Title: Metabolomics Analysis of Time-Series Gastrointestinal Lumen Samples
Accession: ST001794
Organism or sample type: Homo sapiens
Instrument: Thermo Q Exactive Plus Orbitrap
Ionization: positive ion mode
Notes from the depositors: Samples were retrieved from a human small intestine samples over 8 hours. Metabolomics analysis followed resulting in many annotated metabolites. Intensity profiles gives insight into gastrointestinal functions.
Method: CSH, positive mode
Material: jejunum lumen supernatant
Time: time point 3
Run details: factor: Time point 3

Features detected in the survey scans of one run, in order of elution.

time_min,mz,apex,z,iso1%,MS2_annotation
10.68,214.086,2.6e6,-,-,
10.68,131.163,9.5e5,-,-,
10.68,149.024,2.2e6,-,-,C8H5O3+
10.73,777.640,2.3e6,1,55,
10.73,772.685,1.4e6,1,51,
10.83,131.163,1.2e6,-,-,
10.87,226.952,2.6e6,-,-,
11.13,869.837,8.8e6,-,-,
11.13,897.868,2.0e6,-,-,
11.13,940.919,1.4e6,1,36,
11.13,876.799,1.3e6,1,22,
11.15,874.792,7.5e6,1,57,
11.15,870.840,5.5e6,1,33,
11.15,939.915,2.4e6,-,-,
11.15,953.931,1.9e6,1,59,
11.15,890.766,1.2e6,1,59,
11.15,898.872,1.1e6,-,-,
11.16,141.001,5.7e6,-,-,
11.21,214.146,8.1e5,-,-,
11.21,141.001,5.5e6,-,-,
11.44,141.001,5.8e6,1,7,
11.44,214.034,8.1e5,-,-,
11.47,149.024,2.7e6,-,-,C8H5O3+
11.47,727.639,1.6e6,1,50,
11.47,367.337,1.5e6,1,24,
11.47,722.684,8.6e5,1,50,
11.50,131.163,1.4e6,-,-,
11.53,430.915,1.2e6,-,-,
11.58,139.123,8.2e5,1,13,C8H15N2+
11.62,362.928,1.2e6,-,-,
11.71,141.001,5.7e6,-,-,
11.80,141.001,6.1e6,-,-,
11.80,214.146,8.0e5,-,-,
11.83,369.353,2.5e8,1,30,C27H45+
11.83,724.699,1.1e8,1,56,CE 22:1; C49H86O2 [M+NH4]+
11.83,1431.365,2.3e7,1,106,
11.83,729.654,9.0e6,1,52,
11.83,149.024,5.5e6,-,-,C8H5O3+
11.83,1076.020,3.5e6,1,75,
11.83,752.731,3.0e6,1,63,
